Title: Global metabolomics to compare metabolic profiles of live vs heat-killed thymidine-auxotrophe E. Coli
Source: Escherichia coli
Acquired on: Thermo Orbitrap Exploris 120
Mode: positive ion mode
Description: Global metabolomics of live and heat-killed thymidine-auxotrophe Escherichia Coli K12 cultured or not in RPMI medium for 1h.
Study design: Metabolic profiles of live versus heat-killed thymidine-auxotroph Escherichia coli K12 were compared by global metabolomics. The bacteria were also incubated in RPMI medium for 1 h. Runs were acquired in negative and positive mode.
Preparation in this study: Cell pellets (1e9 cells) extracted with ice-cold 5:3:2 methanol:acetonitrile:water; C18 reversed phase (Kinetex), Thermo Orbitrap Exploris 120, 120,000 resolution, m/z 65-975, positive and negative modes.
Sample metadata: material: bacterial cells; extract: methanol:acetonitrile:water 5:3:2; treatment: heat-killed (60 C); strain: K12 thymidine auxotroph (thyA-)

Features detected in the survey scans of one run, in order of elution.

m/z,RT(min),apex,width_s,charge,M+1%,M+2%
176.106,2.24,6.8e4,4,-,-,-
251.237,2.24,6.0e4,2,-,-,-
400.238,2.24,5.1e4,4,-,-,-
612.368,2.24,4.9e4,4,-,-,-
752.520,2.24,4.7e4,3,-,-,-
725.634,2.24,4.6e4,4,-,-,-
800.617,2.24,4.5e4,5,-,-,-
146.980,2.24,6.7e5,7,-,-,-
112.520,2.24,1.9e5,2,-,-,-
646.232,2.24,1.5e5,5,-,-,-
281.295,2.24,1.1e5,7,-,-,-
568.216,2.24,1.0e5,4,-,-,-
384.329,2.24,8.0e4,8,-,-,-
89.008,2.24,7.4e4,8,-,-,-
717.526,2.24,5.5e4,9,-,-,-
209.103,2.24,5.1e4,5,-,-,-
280.624,2.24,4.6e4,3,-,-,-
656.188,2.24,4.4e4,2,-,-,-
158.096,2.24,4.4e4,5,-,-,-
239.175,2.24,4.2e4,3,-,-,-
578.244,2.25,2.8e5,5,1,29,-
251.128,2.25,2.0e5,2,-,-,-
744.554,2.25,1.5e5,16,-,-,-
610.183,2.25,1.1e5,4,-,-,-
379.724,2.25,1.0e5,10,-,-,-
677.495,2.25,6.4e4,8,-,-,-
447.347,2.25,5.9e4,17,-,-,-
590.200,2.25,5.3e4,3,-,-,-
327.214,2.25,5.2e4,5,-,-,-
643.588,2.25,4.9e4,6,-,-,-
161.970,2.25,4.3e4,3,-,-,-
90.507,2.25,4.2e5,6,-,-,-
207.174,2.25,4.6e4,3,-,-,-
648.411,2.25,4.6e4,4,-,-,-
693.526,2.25,4.3e4,3,-,-,-
281.625,2.25,9.2e4,5,-,-,-
369.225,2.25,6.9e4,13,-,-,-
425.356,2.25,6.2e4,9,-,-,-
404.236,2.25,5.4e4,5,-,-,-
385.164,2.26,1.7e5,4,-,-,-
613.369,2.26,6.0e4,3,-,-,-
181.988,2.26,4.9e4,4,-,-,-
569.251,2.26,4.1e4,1,-,-,-
919.579,2.26,7.7e5,2,1,43,12
206.140,2.26,1.5e5,2,-,-,-
494.253,2.26,1.3e5,2,-,-,-
522.213,2.26,1.1e5,5,-,-,-
301.636,2.26,8.8e4,1,-,-,-
166.134,2.26,8.0e4,5,-,-,-
231.135,2.26,7.2e4,5,-,-,-
454.272,2.26,7.2e4,2,-,-,-
90.008,2.26,7.1e4,2,-,-,-
426.218,2.26,6.6e4,2,-,-,-
177.077,2.26,6.4e4,2,-,-,-
618.364,2.26,6.3e4,5,-,-,-
164.118,2.26,6.2e4,3,-,-,-
218.140,2.26,6.1e4,5,-,-,-
624.323,2.26,5.4e4,5,-,-,-
86.060,2.26,5.4e4,4,-,-,-
693.615,2.26,5.1e4,5,-,-,-
135.067,2.26,4.0e4,4,-,-,-
313.274,2.27,5.8e5,4,1,23,-
377.136,2.27,5.4e5,1,1,28,-
448.283,2.27,3.0e5,3,1,27,-
209.154,2.27,1.7e5,2,-,-,-
333.146,2.27,1.4e5,2,-,-,-
272.222,2.27,1.1e5,2,-,-,-
400.212,2.27,9.6e4,2,-,-,-
487.253,2.27,8.6e4,3,-,-,-
197.154,2.27,8.5e4,2,-,-,-
436.282,2.27,7.9e4,2,-,-,-
162.128,2.27,4.9e4,5,-,-,-
215.138,2.27,4.0e4,2,-,-,-
524.209,2.27,3.9e4,5,-,-,-
620.380,2.27,2.7e5,6,-,-,-
626.338,2.27,1.6e5,5,-,-,-
372.180,2.27,1.6e5,2,-,-,-
615.456,2.27,1.5e5,4,2,87,-
319.224,2.27,1.0e5,6,-,-,-
311.164,2.27,8.8e4,2,-,-,-
219.102,2.27,7.9e4,1,-,-,-
617.933,2.27,7.7e4,3,2,88,-
564.296,2.27,6.2e4,2,-,-,-
380.725,2.27,5.7e4,5,-,-,-
75.100,2.27,5.4e4,7,-,-,-
276.625,2.27,4.2e4,2,-,-,-
131.534,2.28,9.6e5,3,-,-,-
941.561,2.28,1.4e5,2,1,65,-
623.319,2.28,1.3e5,4,-,-,-
370.201,2.28,6.1e4,1,-,-,-
142.991,2.28,5.5e4,4,-,-,-
233.151,2.28,5.0e4,2,-,-,-
162.907,2.28,4.3e4,4,-,-,-
730.245,2.28,4.0e4,1,-,-,-
354.932,2.28,3.5e4,2,-,-,-
140.082,2.28,6.6e5,3,-,-,-
101.035,2.28,6.4e5,2,-,-,-
115.050,2.28,3.1e5,2,-,-,-
136.087,2.28,3.0e5,4,-,-,-
140.118,2.28,1.9e5,3,-,-,-
